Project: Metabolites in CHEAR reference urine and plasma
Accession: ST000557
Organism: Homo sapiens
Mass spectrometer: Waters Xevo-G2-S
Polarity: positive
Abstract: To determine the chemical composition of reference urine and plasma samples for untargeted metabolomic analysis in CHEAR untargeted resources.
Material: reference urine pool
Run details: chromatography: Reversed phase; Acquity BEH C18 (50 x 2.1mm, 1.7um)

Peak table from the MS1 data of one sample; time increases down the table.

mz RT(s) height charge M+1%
100.511 366 9.1e1 - -
125.993 367 2.0e2 - -
97.513 367 1.4e2 - -
82.024 367 1.0e2 - -
170.110 367 8.2e1 - -
180.987 368 1.8e2 - -
224.131 368 1.5e2 - -
81.526 369 2.0e2 - -
110.068 369 1.7e2 - -
182.958 369 1.7e2 - -
90.005 369 1.6e2 - -
139.001 369 1.3e2 - -
102.530 369 9.6e1 - -
154.989 370 2.0e2 - -
188.120 370 1.5e2 - -
279.111 370 1.3e2 - -
108.024 370 1.2e2 - -
133.072 370 1.1e2 - -
124.087 370 9.6e1 - -
213.105 371 1.2e2 - -
234.968 373 1.9e2 - -
141.980 373 1.1e2 - -
184.996 373 1.0e2 - -
301.080 374 1.4e2 - -
319.163 375 1.7e2 - -
146.977 376 1.8e2 - -
125.982 376 1.8e2 - -
109.016 376 1.7e2 - -
291.890 376 1.5e2 - -
195.997 376 1.5e2 - -
243.288 376 1.4e2 - -
158.961 376 1.3e2 - -
100.510 376 7.8e1 - -
97.520 376 5.4e1 - -
103.961 377 1.3e2 - -
122.546 378 1.9e2 - -
137.966 378 1.3e2 - -
99.008 378 1.2e2 - -
280.110 378 9.1e1 - -
167.006 379 1.2e2 - -
194.108 380 1.7e2 - -
154.999 380 1.4e2 - -
239.926 380 1.3e2 - -
239.937 381 1.5e2 - -
224.130 384 1.3e2 - -
194.134 384 9.7e1 - -
126.975 384 8.4e1 - -
97.967 384 7.0e1 - -
229.150 385 1.5e2 - -
221.031 385 8.8e1 - -
102.535 386 1.9e2 - -
110.069 386 1.6e2 - -
221.016 387 1.5e2 - -
113.956 387 9.9e1 - -
108.071 387 9.8e1 - -
109.517 387 7.7e1 - -
113.975 387 7.6e1 - -
242.301 388 1.5e2 - -
109.031 388 1.5e2 - -
146.988 388 1.5e2 - -
171.150 388 1.4e2 - -
141.977 388 1.2e2 - -
139.995 389 1.7e2 - -
291.915 389 1.5e2 - -
110.532 389 1.5e2 - -
158.000 389 1.2e2 - -
131.535 389 1.1e2 - -
125.993 390 1.7e2 - -
182.955 390 1.6e2 - -
88.507 390 1.5e2 - -
81.529 390 1.5e2 - -
89.629 390 1.2e2 - -
143.963 390 6.1e1 - -
229.129 391 1.7e2 - -
94.045 391 1.3e2 - -
171.143 391 1.1e2 - -
136.058 391 1.0e2 - -
309.180 391 9.7e1 - -
194.129 391 9.5e1 - -
280.092 391 9.4e1 - -
146.074 391 9.0e1 - -
88.511 392 2.0e2 - -
154.999 392 1.2e2 - -
170.100 392 1.1e2 - -
195.986 392 9.5e1 - -
105.957 392 7.4e1 - -
183.149 393 1.4e2 - -
103.962 395 1.6e2 - -
108.026 395 1.3e2 - -
96.960 396 1.9e2 - -
183.997 396 1.6e2 - -
142.968 396 1.2e2 - -
92.965 396 1.2e2 - -
111.520 396 7.1e1 - -
119.013 397 1.4e2 - -
139.974 397 9.0e1 - -
224.128 398 1.8e2 - -
146.974 398 1.7e2 - -
279.115 398 1.3e2 - -
183.160 398 1.2e2 - -
138.997 399 1.7e2 - -
142.964 400 1.5e2 - -
218.986 400 9.3e1 - -
110.003 402 1.4e2 - -
156.070 402 1.1e2 - -
133.069 403 1.7e2 - -
146.081 403 1.5e2 - -
144.971 403 1.3e2 - -
183.153 403 1.1e2 - -
142.112 404 1.7e2 - -
154.970 404 1.2e2 - -
223.991 405 1.8e2 - -
279.077 405 1.7e2 - -
99.007 405 1.5e2 - -
195.998 405 9.4e1 - -
158.001 406 1.5e2 - -
111.521 406 1.4e2 - -
109.524 406 1.0e2 - -
91.505 406 1.0e2 - -
143.974 407 1.4e2 - -
141.985 408 2.0e2 - -
88.508 408 1.5e2 - -
122.553 408 9.0e1 - -
100.509 408 7.9e1 - -
229.149 409 1.7e2 - -
130.005 409 1.0e2 - -
243.278 410 1.2e2 - -
223.983 410 1.1e2 - -
172.960 410 9.5e1 - -
229.135 411 9.1e1 - -
184.989 412 1.6e2 - -
99.518 412 1.5e2 - -
138.987 412 8.9e1 - -
92.970 412 8.2e1 - -
222.117 414 1.0e2 - -
112.027 415 1.6e2 - -
218.990 416 8.1e1 - -
154.984 417 1.2e2 - -
99.507 417 1.1e2 - -
139.965 418 1.6e2 - -
89.630 418 1.4e2 - -
97.515 418 1.2e2 - -
155.003 418 9.8e1 - -
82.023 418 8.8e1 - -
170.096 419 1.4e2 - -
109.032 420 1.2e2 - -
119.016 420 9.5e1 - -
133.064 421 1.7e2 - -
183.989 421 1.4e2 - -
110.003 421 1.2e2 - -
91.506 421 8.7e1 - -
279.118 422 1.3e2 - -
89.625 422 1.1e2 - -
157.996 422 9.1e1 - -
113.956 423 1.4e2 - -
108.068 423 1.0e2 - -
102.014 424 1.3e2 - -
229.154 424 1.0e2 - -
229.141 425 1.9e2 - -
122.546 425 1.6e2 - -
98.996 426 1.1e2 - -
99.008 426 9.2e1 - -
626.298 426 8.1e1 - -
194.122 428 1.9e2 - -
88.511 428 1.9e2 - -
194.111 429 1.9e2 - -
102.539 429 1.6e2 - -
279.114 429 1.5e2 - -
130.011 429 1.4e2 - -
138.138 429 1.4e2 - -
90.508 429 1.3e2 - -
174.093 429 1.0e2 - -
234.943 430 2.0e2 - -
244.123 430 1.8e2 - -
154.998 431 1.5e2 - -
154.983 431 1.3e2 - -
195.996 431 7.9e1 - -
139.997 432 1.8e2 - -
90.532 432 1.5e2 - -
133.069 432 9.5e1 - -
142.115 433 1.4e2 - -
280.103 435 1.8e2 - -
109.031 435 1.6e2 - -
291.892 435 1.1e2 - -
223.979 435 1.0e2 - -
105.956 435 7.5e1 - -
141.981 436 1.6e2 - -
132.004 436 1.6e2 - -
222.116 436 1.2e2 - -
223.992 437 1.9e2 - -
182.958 437 1.7e2 - -
104.010 437 6.8e1 - -
118.089 438 1.7e2 - -
170.088 438 1.4e2 - -
88.514 438 1.3e2 - -
130.007 438 1.1e2 - -
279.111 439 1.9e2 - -
135.994 440 9.6e1 - -
1120.421 441 8.9e1 - -
102.012 442 1.3e2 - -
